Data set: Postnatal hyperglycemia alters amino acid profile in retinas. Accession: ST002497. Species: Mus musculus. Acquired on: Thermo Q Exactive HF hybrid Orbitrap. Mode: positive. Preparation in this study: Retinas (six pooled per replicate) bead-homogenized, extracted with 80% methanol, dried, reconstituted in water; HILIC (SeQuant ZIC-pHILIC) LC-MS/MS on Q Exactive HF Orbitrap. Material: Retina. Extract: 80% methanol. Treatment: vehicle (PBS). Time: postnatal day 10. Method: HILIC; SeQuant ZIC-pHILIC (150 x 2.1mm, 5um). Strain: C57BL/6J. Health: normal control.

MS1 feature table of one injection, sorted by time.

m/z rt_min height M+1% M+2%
213.0945 8.59 4.2e4 - -
134.0461 8.59 4.2e4 - -
152.0922 8.61 2.0e5 - -
154.0631 8.61 1.1e5 - -
257.1240 8.61 8.9e4 - -
217.0680 8.61 8.6e4 - -
378.1327 8.61 6.1e4 - -
222.7967 8.61 5.3e4 - -
430.1568 8.63 2.6e5 14 -
158.0447 8.63 1.6e5 - -
175.0356 8.63 1.4e5 - -
152.1581 8.63 1.1e5 - -
173.9966 8.63 1.0e5 - -
151.9881 8.63 8.7e4 - -
187.1261 8.63 5.3e4 - -
151.5391 8.63 3.8e4 - -
175.0712 8.65 4.6e5 7 -
104.0516 8.65 2.9e5 - -
238.0741 8.65 1.2e5 - -
304.1029 8.65 1.0e5 - -
81.0454 8.65 9.5e4 - -
216.0975 8.65 8.5e4 - -
203.1387 8.65 7.5e4 - -
152.0774 8.65 4.5e4 - -
498.1193 8.65 4.5e4 - -
188.1279 8.65 3.9e4 - -
104.0899 8.68 4.4e5 4 -
197.1143 8.68 2.2e5 8 -
218.0023 8.68 7.7e4 - -
272.0563 8.68 6.9e4 - -
363.1442 8.68 6.7e4 - -
122.0715 8.68 3.9e4 - -
476.1361 8.68 3.8e4 - -
197.0531 8.68 3.7e4 - -
153.0406 8.70 3.5e5 8 -
560.1202 8.70 1.5e5 18 -
299.1460 8.70 8.0e4 - -
369.0517 8.70 4.1e4 - -
166.0973 8.70 4.1e4 - -
217.1180 8.72 4.3e5 - -
110.0353 8.72 2.3e5 - -
347.0696 8.72 1.6e5 13 -
326.0848 8.72 1.4e5 - -
105.0681 8.72 1.0e5 - -
244.1110 8.72 9.6e4 - -
193.0830 8.72 9.3e4 - -
454.1553 8.72 8.5e4 - -
128.0538 8.72 7.0e4 - -
198.1234 8.72 6.1e4 - -
74.0243 8.72 4.6e4 - -
277.0850 8.72 4.0e4 - -
215.0649 8.74 4.5e5 - -
155.0100 8.74 1.7e5 - -
385.1263 8.74 1.3e5 - -
429.2455 8.74 5.0e4 - -
271.0223 8.74 3.9e4 - -
341.0616 8.76 1.4e5 - -
162.9841 8.76 5.3e4 - -
149.1000 8.76 4.0e4 - -
186.0759 8.76 3.7e4 - -
104.0904 8.78 4.4e5 - -
759.2297 8.78 3.8e5 25 -
129.1025 8.78 2.4e5 - -
174.0808 8.78 8.8e4 - -
130.1864 8.78 8.4e4 - -
203.1023 8.78 4.3e4 - -
153.0263 8.78 4.2e4 - -
130.0601 8.80 1.3e5 - -
130.1327 8.80 8.2e4 - -
158.1173 8.80 8.1e4 - -
230.1213 8.80 5.4e4 - -
479.1123 8.80 5.2e4 - -
152.0894 8.83 4.0e5 14 -
118.0629 8.83 2.9e5 - -
118.1094 8.85 4.0e5 - -
435.1482 8.85 1.9e5 18 -
257.0739 8.85 9.7e4 - -
131.0833 8.85 5.0e4 - -
231.0908 8.85 4.5e4 - -
275.1490 8.87 1.3e5 - -
332.1923 8.87 9.7e4 - -
341.1736 8.87 8.2e4 - -
244.0788 8.87 8.1e4 - -
176.1279 8.87 8.1e4 - -
134.0812 8.87 6.9e4 - -
216.1227 8.87 5.9e4 - -
473.1043 8.87 4.5e4 - -
166.0722 8.90 4.2e5 6 -
328.0624 8.90 2.0e5 15 -
72.0702 8.90 1.2e5 - -
204.0865 8.90 1.1e5 - -
118.1324 8.90 6.3e4 - -
118.1560 8.90 6.0e4 - -
162.0498 8.90 5.9e4 - -
126.1039 8.90 4.2e4 - -
213.0934 8.90 4.1e4 - -
284.0100 8.92 2.2e5 - -
270.1444 8.92 1.9e5 14 -
413.1776 8.92 1.6e5 22 -
224.0584 8.92 1.0e5 - -
113.0350 8.92 9.1e4 - -
611.1551 8.92 9.0e4 - -
313.0518 8.92 9.0e4 - -
310.1142 8.92 7.7e4 - -
246.1082 8.92 7.6e4 - -
206.1021 8.92 7.0e4 - -
242.0689 8.92 5.4e4 - -
419.3152 8.92 4.7e4 - -
227.1137 8.92 4.2e4 - -
288.2024 8.92 3.9e4 - -
123.0969 8.94 4.8e5 - -
347.1070 8.94 2.5e5 14 -
124.0757 8.94 1.4e5 - -
72.0928 8.94 1.2e5 - -
124.1257 8.94 1.2e5 - -
329.1738 8.94 1.1e5 - -
80.0501 8.94 5.4e4 - -
356.2175 8.94 4.8e4 - -
240.1087 8.94 4.2e4 - -
324.0527 8.94 4.2e4 - -
196.0634 8.94 3.9e4 - -
116.0480 8.97 3.0e5 - -
96.0813 8.97 1.1e5 - -
194.0843 8.97 1.1e5 - -
170.0516 8.97 7.9e4 - -
171.0894 8.97 5.9e4 - -
935.5012 8.97 4.7e4 - -
116.0932 8.99 4.4e5 - -
284.1839 8.99 3.3e5 10 -
119.0834 8.99 2.1e5 - -
165.1265 8.99 6.7e4 - -
230.0955 8.99 5.8e4 - -
95.0245 8.99 4.4e4 - -
401.1776 8.99 4.1e4 - -
283.0535 8.99 4.0e4 - -
872.2637 8.99 3.8e4 - -
124.1250 9.01 1.5e5 - -
109.0765 9.01 5.4e4 - -
310.1757 9.03 4.6e5 15 -
279.0464 9.03 1.6e5 - -
192.1227 9.03 9.9e4 - -
261.0899 9.03 9.6e4 - -
495.1865 9.03 9.3e4 - -
177.0869 9.03 4.6e4 - -
388.0723 9.05 9.9e4 - -
170.1327 9.05 6.7e4 - -
518.1721 9.05 6.6e4 - -
202.2275 9.05 3.8e4 - -
217.1544 9.07 3.7e5 18 -
115.0506 9.07 2.8e5 - -
116.0023 9.07 1.9e5 - -
116.1383 9.07 1.3e5 - -
415.2063 9.07 7.6e4 - -
103.0329 9.07 6.6e4 - -
263.1234 9.07 4.1e4 - -
444.6180 9.07 3.9e4 - -
164.0737 9.10 1.8e5 - -
218.1132 9.10 5.0e4 - -
284.1837 9.12 2.9e5 - -
405.1758 9.12 1.5e5 - -
90.0556 9.12 1.4e5 - -
147.0473 9.12 1.1e5 - -
891.5852 9.12 1.1e5 - -
605.1469 9.12 9.8e4 - -
307.0776 9.12 9.6e4 - -
569.1963 9.12 6.5e4 - -
174.1275 9.12 5.6e4 - -
445.1648 9.12 4.0e4 - -
215.1387 9.14 2.0e5 - -
174.1598 9.14 1.5e5 - -
112.0873 9.14 6.2e4 - -
267.1195 9.17 1.2e5 - -
112.0760 9.17 4.4e4 - -
78.2671 9.17 3.9e4 - -
122.1096 9.19 3.7e5 - -
517.1688 9.19 3.0e5 - -
279.1008 9.19 2.8e5 - -
115.7272 9.19 1.6e5 - -
116.4150 9.19 1.4e5 - -
115.0509 9.19 1.4e5 - -
155.0425 9.19 7.1e4 - -
115.4038 9.19 5.9e4 - -
97.0766 9.19 4.8e4 - -
78.2665 9.19 4.2e4 - -
397.2555 9.19 3.8e4 - -
116.0259 9.22 3.9e5 - -
116.1609 9.22 2.6e5 - -
116.1587 9.22 1.5e5 - -
98.0606 9.22 1.1e5 - -
421.1437 9.22 9.9e4 - -
115.9944 9.22 8.8e4 - -
115.9873 9.22 8.2e4 - -
194.0477 9.22 8.0e4 - -
248.1236 9.22 7.8e4 - -
116.0428 9.22 7.7e4 - -
116.1473 9.22 7.6e4 - -
333.1719 9.22 7.5e4 - -
197.1645 9.22 5.2e4 - -
237.1474 9.24 3.1e5 - -
121.0877 9.24 2.8e5 - -
